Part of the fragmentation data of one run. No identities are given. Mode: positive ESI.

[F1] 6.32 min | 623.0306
540.007 / 100 | 623.029 / 67 | 558.004 / 44 | 179.100 / 40 | 477.988 / 39 | 501.336 / 37 | 415.985 / 36 | 162.059 / 34 | 541.004 / 33 | 352.937 / 31
247.932 / 30 | 125.095 / 27 | 198.980 / 27 | 270.006 / 27 | 461.325 / 27 | 333.985 / 27 | 290.906 / 25 | 164.011 / 25 | 271.933 / 25 | 311.197 / 25
349.848 / 24 | 130.062 / 24 | 291.953 / 24 | 455.985 / 23 | 331.002 / 22 | 394.966 / 22 | 423.178 / 22 | 505.278 / 22

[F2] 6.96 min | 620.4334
540.000 / 100 | 393.989 / 70 | 316.998 / 65 | 558.015 / 63 | 268.986 / 59 | 540.130 / 59 | 190.980 / 58 | 375.006 / 58 | 413.976 / 58 | 478.987 / 58
300.854 / 55 | 334.941 / 52 | 134.089 / 49 | 449.234 / 49 | 263.113 / 48 | 291.940 / 48 | 539.863 / 48 | 470.711 / 46 | 334.007 / 45 | 85.100 / 45
596.258 / 45 | 352.943 / 44 | 156.010 / 43 | 177.111 / 43 | 183.005 / 43 | 395.958 / 43 | 150.954 / 42 | 309.954 / 42

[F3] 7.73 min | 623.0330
413.978 / 100 | 623.028 / 80 | 540.010 / 79 | 619.448 / 56 | 558.011 / 54 | 475.989 / 49 | 559.028 / 46 | 458.990 / 45 | 393.966 / 42 | 247.989 / 42
212.936 / 38 | 142.941 / 37 | 270.944 / 37 | 447.345 / 35 | 164.936 / 34 | 334.007 / 34 | 415.983 / 34 | 476.925 / 32 | 488.863 / 32 | 242.210 / 31
337.274 / 31 | 270.006 / 29 | 190.980 / 28 | 334.934 / 28 | 348.240 / 28 | 409.980 / 28 | 411.975 / 28 | 414.962 / 28

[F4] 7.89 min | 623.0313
540.000 / 100 | 623.030 / 90 | 558.018 / 58 | 413.978 / 46 | 393.973 / 44 | 131.959 / 32 | 477.985 / 31 | 566.245 / 27 | 394.962 / 26 | 349.961 / 24
169.005 / 24 | 140.004 / 22 | 414.019 / 22 | 536.326 / 21 | 258.228 / 20 | 282.842 / 20 | 455.978 / 20 | 620.344 / 20 | 265.945 / 19 | 233.178 / 19
446.269 / 19 | 565.129 / 19 | 290.925 / 18 | 621.444 / 18 | 291.933 / 18 | 123.995 / 17 | 269.954 / 17 | 446.311 / 17

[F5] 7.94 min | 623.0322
623.029 / 100 | 477.996 / 60 | 540.003 / 50 | 621.414 / 43 | 393.970 / 36 | 558.014 / 34 | 619.444 / 33 | 581.824 / 27 | 541.007 / 26 | 411.366 / 26
213.012 / 25 | 267.939 / 24 | 208.967 / 24 | 225.998 / 24 | 164.926 / 23 | 249.142 / 23 | 415.999 / 22 | 200.973 / 22 | 331.954 / 22 | 602.025 / 22
91.952 / 22 | 395.967 / 22 | 475.991 / 22 | 413.987 / 21 | 586.032 / 21 | 289.943 / 21 | 351.967 / 21 | 391.148 / 21

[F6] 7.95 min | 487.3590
487.362 / 100 | 185.077 / 9 | 231.052 / 8 | 305.162 / 8 | 307.225 / 7 | 254.228 / 7 | 96.920 / 7 | 339.262 / 7 | 447.900 / 6 | 485.848 / 6
186.988 / 6 | 191.107 / 6 | 313.972 / 6 | 342.860 / 6 | 222.889 / 5 | 91.053 / 5 | 448.376 / 4 | 480.173 / 4 | 371.918 / 4

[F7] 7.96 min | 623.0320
623.030 / 100 | 540.002 / 83 | 558.015 / 79 | 477.983 / 49 | 540.993 / 46 | 290.004 / 44 | 182.973 / 42 | 416.027 / 40 | 290.924 / 35 | 478.978 / 34
550.851 / 34 | 310.208 / 34 | 169.947 / 33 | 387.148 / 32 | 371.970 / 32 | 372.927 / 31 | 415.964 / 31 | 397.958 / 30 | 494.021 / 30 | 289.161 / 29
585.805 / 28 | 174.100 / 28 | 253.253 / 28 | 214.211 / 27 | 186.964 / 27 | 391.324 / 27 | 414.950 / 27 | 422.319 / 26

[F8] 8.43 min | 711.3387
711.338 / 100 | 538.484 / 14 | 282.273 / 11 | 537.490 / 11 | 378.345 / 11 | 332.298 / 9 | 111.080 / 8 | 339.284 / 8 | 371.220 / 8 | 379.283 / 8
415.229 / 8 | 172.042 / 7 | 395.322 / 7 | 283.112 / 7 | 316.139 / 7 | 638.315 / 7 | 246.988 / 7 | 285.233 / 6 | 536.137 / 6 | 552.270 / 6
667.434 / 6 | 271.229 / 6 | 128.149 / 6 | 164.931 / 6 | 300.251 / 6 | 368.884 / 6 | 537.588 / 6 | 260.815 / 6

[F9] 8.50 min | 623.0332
623.032 / 100 | 558.016 / 82 | 540.001 / 81 | 293.150 / 62 | 475.999 / 51 | 311.007 / 48 | 130.102 / 47 | 294.135 / 46 | 288.928 / 44 | 293.218 / 43
384.204 / 40 | 529.242 / 40 | 516.041 / 39 | 176.070 / 38 | 621.374 / 37 | 566.520 / 35 | 224.015 / 35 | 432.110 / 35 | 433.657 / 34 | 478.067 / 34
258.273 / 33 | 289.943 / 33 | 415.972 / 33 | 542.017 / 33 | 80.949 / 32 | 398.970 / 32 | 473.363 / 32 | 503.019 / 32

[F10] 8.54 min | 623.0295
540.006 / 100 | 623.026 / 83 | 351.956 / 82 | 558.014 / 66 | 621.399 / 51 | 369.361 / 49 | 166.156 / 46 | 290.014 / 45 | 621.260 / 43 | 247.930 / 42
548.842 / 40 | 287.953 / 38 | 118.095 / 37 | 295.073 / 37 | 393.974 / 37 | 402.353 / 37 | 424.938 / 37 | 475.994 / 35 | 302.101 / 35 | 337.266 / 35
281.269 / 34 | 340.164 / 34 | 376.312 / 34 | 437.199 / 34 | 562.374 / 34 | 477.981 / 33 | 307.954 / 32 | 184.974 / 31

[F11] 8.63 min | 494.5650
494.566 / 100 | 209.159 / 16 | 166.931 / 13 | 270.309 / 10 | 489.096 / 10 | 177.121 / 10 | 283.022 / 10 | 291.118 / 10 | 309.075 / 10 | 87.046 / 9
125.093 / 9 | 270.137 / 9 | 184.075 / 9 | 420.247 / 9 | 259.015 / 9 | 310.106 / 9 | 268.300 / 9 | 332.001 / 8 | 261.053 / 8 | 440.802 / 8
379.179 / 7 | 424.209 / 7 | 461.323 / 7 | 364.172 / 7 | 242.287 / 6 | 334.952 / 6 | 308.170 / 6 | 395.184 / 6

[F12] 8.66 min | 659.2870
659.289 / 100 | 582.243 / 7 | 293.988 / 7 | 383.134 / 6 | 584.252 / 6 | 249.038 / 6 | 301.148 / 6 | 318.181 / 6 | 136.062 / 6 | 438.127 / 6
495.256 / 5 | 581.242 / 5 | 395.093 / 5 | 470.104 / 5 | 186.116 / 5 | 378.332 / 5 | 400.274 / 5 | 563.534 / 5 | 452.155 / 5 | 439.203 / 4
369.304 / 4 | 90.065 / 4 | 639.298 / 4 | 311.284 / 4 | 337.025 / 4 | 527.236 / 4 | 638.311 / 4 | 97.041 / 4

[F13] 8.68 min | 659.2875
659.286 / 100 | 582.242 / 8 | 583.253 / 6 | 584.249 / 5 | 639.311 / 3 | 339.028 / 3 | 638.311 / 3 | 526.185 / 3 | 525.172 / 3 | 471.117 / 2
640.316 / 2 | 595.467 / 2 | 637.318 / 2 | 337.027 / 2 | 526.232 / 2 | 532.806 / 2 | 293.106 / 2 | 543.870 / 2 | 436.784 / 2 | 147.113 / 2
327.856 / 2 | 216.847 / 2 | 581.243 / 2 | 391.163 / 2 | 605.922 / 2 | 92.053 / 2 | 116.077 / 2 | 391.954 / 1

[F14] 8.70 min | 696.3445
659.287 / 100 | 581.249 / 38 | 637.305 / 33 | 582.250 / 21 | 638.309 / 18 | 659.381 / 13 | 660.292 / 12 | 393.080 / 9 | 525.179 / 8 | 639.310 / 8
663.755 / 8 | 526.186 / 7 | 583.253 / 7 | 216.121 / 6 | 536.510 / 6 | 469.767 / 6 | 655.428 / 5 | 126.096 / 5 | 337.054 / 5 | 609.401 / 5
146.988 / 5 | 164.023 / 5 | 629.741 / 5 | 655.327 / 5 | 151.020 / 5 | 337.109 / 5 | 605.384 / 5 | 324.116 / 5

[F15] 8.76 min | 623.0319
623.036 / 100 | 540.009 / 76 | 558.028 / 56 | 541.001 / 55 | 619.364 / 44 | 183.953 / 38 | 284.294 / 37 | 135.004 / 36 | 481.524 / 35 | 144.985 / 33
569.239 / 31 | 212.910 / 31 | 394.445 / 31 | 620.376 / 30 | 475.983 / 30 | 197.927 / 28 | 329.958 / 28 | 514.732 / 28 | 123.014 / 28 | 357.241 / 28
354.938 / 27 | 246.919 / 27 | 251.018 / 27 | 349.971 / 27 | 351.958 / 27 | 598.736 / 27 | 331.954 / 26 | 393.965 / 26

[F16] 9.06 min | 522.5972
522.598 / 100 | 229.051 / 11 | 275.162 / 10 | 360.314 / 10 | 140.068 / 10 | 479.386 / 10 | 190.138 / 8 | 184.071 / 8 | 347.088 / 8 | 270.319 / 8
299.144 / 7 | 363.206 / 7 | 391.455 / 7 | 406.358 / 7 | 520.590 / 7 | 229.108 / 7 | 520.503 / 6 | 505.359 / 6 | 504.403 / 6 | 332.320 / 6
381.327 / 6 | 223.133 / 4 | 475.290 / 4 | 377.834 / 4 | 431.194 / 4 | 323.795 / 4 | 503.328 / 4

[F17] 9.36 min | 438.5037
438.502 / 100 | 186.233 / 13 | 377.196 / 9 | 214.214 / 9 | 242.279 / 9 | 339.244 / 9 | 186.192 / 9 | 395.247 / 9 | 354.362 / 9 | 121.064 / 8
184.893 / 8 | 107.966 / 7 | 207.988 / 7 | 214.255 / 7 | 294.810 / 7 | 293.297 / 7 | 243.287 / 6 | 303.107 / 6 | 314.699 / 6 | 306.132 / 6
337.767 / 6 | 264.922 / 5 | 396.406 / 5 | 185.209 / 4

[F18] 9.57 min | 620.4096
175.095 / 100 | 163.050 / 86 | 256.818 / 79 | 205.116 / 78 | 289.905 / 72 | 461.391 / 69 | 565.011 / 67 | 583.368 / 67 | 173.083 / 65 | 242.850 / 65
284.834 / 64 | 618.518 / 64 | 396.837 / 63 | 458.670 / 61 | 132.103 / 60 | 561.459 / 60 | 615.343 / 60 | 618.607 / 58 | 242.282 / 57 | 453.263 / 57
453.745 / 57 | 347.272 / 55 | 408.086 / 54 | 439.371 / 54 | 503.380 / 54 | 251.116 / 53 | 560.136 / 53 | 371.454 / 52

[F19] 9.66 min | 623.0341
623.034 / 100 | 540.007 / 90 | 477.988 / 76 | 621.406 / 63 | 558.011 / 54 | 539.967 / 45 | 203.046 / 43 | 312.045 / 42 | 292.931 / 41 | 393.958 / 40
327.179 / 39 | 353.258 / 39 | 476.990 / 39 | 607.302 / 39 | 250.905 / 38 | 295.189 / 38 | 416.956 / 37 | 169.059 / 36 | 474.800 / 36 | 184.071 / 34
285.808 / 34 | 540.106 / 33 | 619.131 / 32 | 467.929 / 32 | 145.100 / 31 | 396.967 / 30 | 143.107 / 30 | 303.958 / 30

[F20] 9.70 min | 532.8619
182.903 / 100 | 170.084 / 97 | 101.021 / 94 | 144.074 / 94 | 184.069 / 90 | 206.900 / 84 | 448.026 / 84 | 109.099 / 82 | 386.366 / 82 | 387.202 / 82
530.839 / 81 | 381.801 / 79 | 460.273 / 79 | 176.065 / 78 | 374.964 / 78 | 530.230 / 78 | 513.420 / 75 | 254.136 / 73 | 337.032 / 73 | 445.300 / 73
516.344 / 73 | 215.123 / 72 | 425.224 / 72 | 517.310 / 69 | 394.247 / 66 | 465.233 / 64 | 407.091 / 63 | 299.246 / 61

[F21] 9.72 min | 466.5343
466.535 / 100 | 214.252 / 11 | 464.211 / 8 | 344.212 / 8 | 304.267 / 7 | 121.104 / 6 | 91.053 / 6 | 161.137 / 6 | 154.082 / 6 | 280.849 / 6
464.558 / 6 | 130.995 / 6 | 242.281 / 5 | 261.073 / 5 | 298.865 / 5 | 445.296 / 5 | 215.248 / 5 | 382.294 / 5 | 395.215 / 5 | 449.184 / 4
142.001 / 4 | 184.076 / 4 | 448.296 / 4 | 161.023 / 3 | 463.507 / 3 | 297.115 / 3 | 334.854 / 3 | 417.497 / 3

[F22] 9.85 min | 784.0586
186.121 / 100 | 117.091 / 42 | 157.099 / 37 | 215.150 / 36 | 184.074 / 30 | 302.207 / 28 | 233.177 / 25 | 331.718 / 23 | 262.194 / 23 | 244.161 / 21
175.129 / 20 | 449.432 / 20 | 204.152 / 19 | 217.236 / 18 | 245.928 / 18 | 229.146 / 17 | 395.242 / 17 | 186.977 / 17 | 782.488 / 17 | 87.044 / 17
125.131 / 17 | 206.137 / 17 | 133.087 / 16 | 452.133 / 16 | 781.586 / 16 | 355.111 / 16 | 689.663 / 16 | 125.000 / 16

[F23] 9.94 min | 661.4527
523.469 / 100 | 524.478 / 39 | 519.441 / 28 | 607.384 / 22 | 661.453 / 19 | 450.339 / 15 | 299.251 / 15 | 326.346 / 15 | 586.392 / 15 | 210.905 / 14
422.270 / 14 | 429.286 / 14 | 464.736 / 14 | 493.215 / 14 | 206.137 / 13 | 285.244 / 13 | 161.076 / 13 | 659.521 / 12 | 81.075 / 12 | 225.233 / 12
658.924 / 12 | 261.175 / 12 | 432.362 / 12 | 565.550 / 11 | 606.387 / 11 | 618.370 / 11 | 207.257 / 11 | 131.043 / 11

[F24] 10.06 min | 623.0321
540.001 / 100 | 623.027 / 94 | 619.380 / 83 | 289.994 / 61 | 481.436 / 59 | 482.450 / 55 | 288.992 / 50 | 180.201 / 44 | 477.984 / 43 | 393.971 / 41
457.964 / 41 | 586.831 / 41 | 620.363 / 41 | 621.410 / 40 | 394.974 / 39 | 97.061 / 39 | 351.948 / 39 | 513.366 / 39 | 619.441 / 39 | 311.957 / 38
445.317 / 38 | 333.957 / 37 | 413.969 / 37 | 206.900 / 36 | 386.026 / 36 | 321.313 / 36 | 412.738 / 36 | 602.014 / 36

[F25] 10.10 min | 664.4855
523.468 / 100 | 524.482 / 30 | 87.042 / 25 | 284.821 / 22 | 551.325 / 15 | 145.088 / 15 | 157.105 / 14 | 609.313 / 13 | 284.315 / 13 | 137.126 / 13
177.116 / 12 | 386.323 / 12 | 662.745 / 12 | 439.201 / 12 | 524.556 / 12 | 175.135 / 11 | 213.110 / 11 | 519.279 / 11 | 649.402 / 11 | 157.127 / 10
359.047 / 10 | 285.240 / 10 | 312.052 / 10 | 523.426 / 10 | 339.303 / 10 | 607.391 / 10 | 203.120 / 10 | 563.661 / 10

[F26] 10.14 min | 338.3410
85.102 / 100 | 121.103 / 93 | 84.089 / 87 | 198.223 / 86 | 142.995 / 85 | 172.089 / 77 | 88.076 / 74 | 114.092 / 72 | 54.918 / 71 | 135.118 / 71
107.086 / 67 | 249.983 / 66 | 123.111 / 64 | 81.067 / 63 | 97.065 / 62 | 133.096 / 60 | 149.131 / 58 | 270.319 / 58 | 107.057 / 56 | 250.254 / 51
282.313 / 45 | 141.090 / 42 | 296.334 / 42 | 298.308 / 41 | 199.816 / 38 | 111.080 / 36 | 184.879 / 35 | 320.294 / 35

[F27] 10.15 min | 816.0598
184.074 / 100 | 117.091 / 40 | 233.172 / 30 | 816.070 / 20 | 186.125 / 15 | 175.131 / 14 | 813.595 / 14 | 673.621 / 13 | 200.125 / 12 | 115.076 / 12
814.550 / 11 | 795.402 / 10 | 206.137 / 10 | 813.684 / 10 | 258.158 / 9 | 794.386 / 9 | 313.187 / 8 | 185.077 / 8 | 244.167 / 8 | 660.706 / 8
338.113 / 8 | 407.300 / 8 | 245.170 / 8 | 302.712 / 8 | 273.187 / 8 | 446.273 / 8 | 327.208 / 8 | 428.884 / 7

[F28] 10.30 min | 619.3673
619.365 / 100 | 252.286 / 30 | 171.013 / 30 | 80.951 / 27 | 414.023 / 26 | 447.332 / 25 | 205.105 / 24 | 574.363 / 23 | 575.979 / 23 | 420.724 / 23
175.006 / 22 | 572.445 / 22 | 283.283 / 22 | 315.150 / 22 | 373.960 / 22 | 615.565 / 21 | 300.810 / 21 | 540.008 / 21 | 558.008 / 20 | 91.051 / 20
283.129 / 20 | 217.107 / 19 | 353.954 / 19 | 274.845 / 19 | 284.821 / 19 | 120.082 / 18 | 301.213 / 18 | 320.330 / 18

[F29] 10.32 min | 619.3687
619.366 / 100 | 157.140 / 35 | 540.008 / 35 | 574.360 / 31 | 284.298 / 31 | 573.354 / 29 | 617.594 / 28 | 616.585 / 27 | 431.016 / 27 | 180.145 / 27
361.258 / 26 | 336.945 / 24 | 209.151 / 23 | 243.176 / 22 | 131.009 / 21 | 167.072 / 21 | 414.993 / 21 | 178.893 / 20 | 202.976 / 20 | 292.919 / 20
242.851 / 20 | 463.187 / 20 | 337.362 / 19 | 477.980 / 19 | 515.021 / 19 | 199.134 / 18 | 393.968 / 18 | 499.020 / 18

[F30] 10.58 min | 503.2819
503.282 / 100 | 457.275 / 37 | 501.351 / 31 | 254.283 / 22 | 90.975 / 21 | 459.251 / 21 | 336.978 / 20 | 242.854 / 19 | 501.430 / 19 | 176.065 / 19
120.988 / 18 | 294.892 / 17 | 332.973 / 17 | 443.356 / 17 | 500.353 / 17 | 147.116 / 17 | 195.118 / 17 | 262.887 / 17 | 170.980 / 16 | 320.316 / 16
237.105 / 15 | 249.177 / 15 | 286.306 / 14 | 415.234 / 14 | 465.307 / 14 | 445.414 / 13 | 500.522 / 13 | 223.204 / 12

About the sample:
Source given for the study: Homo sapiens
Instrument: maXis
Study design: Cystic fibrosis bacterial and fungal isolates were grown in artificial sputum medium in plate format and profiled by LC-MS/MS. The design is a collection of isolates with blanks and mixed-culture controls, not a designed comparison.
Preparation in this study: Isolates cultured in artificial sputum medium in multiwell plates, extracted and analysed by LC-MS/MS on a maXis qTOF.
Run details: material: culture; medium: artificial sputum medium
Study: CF Strains ASM Media
Accession: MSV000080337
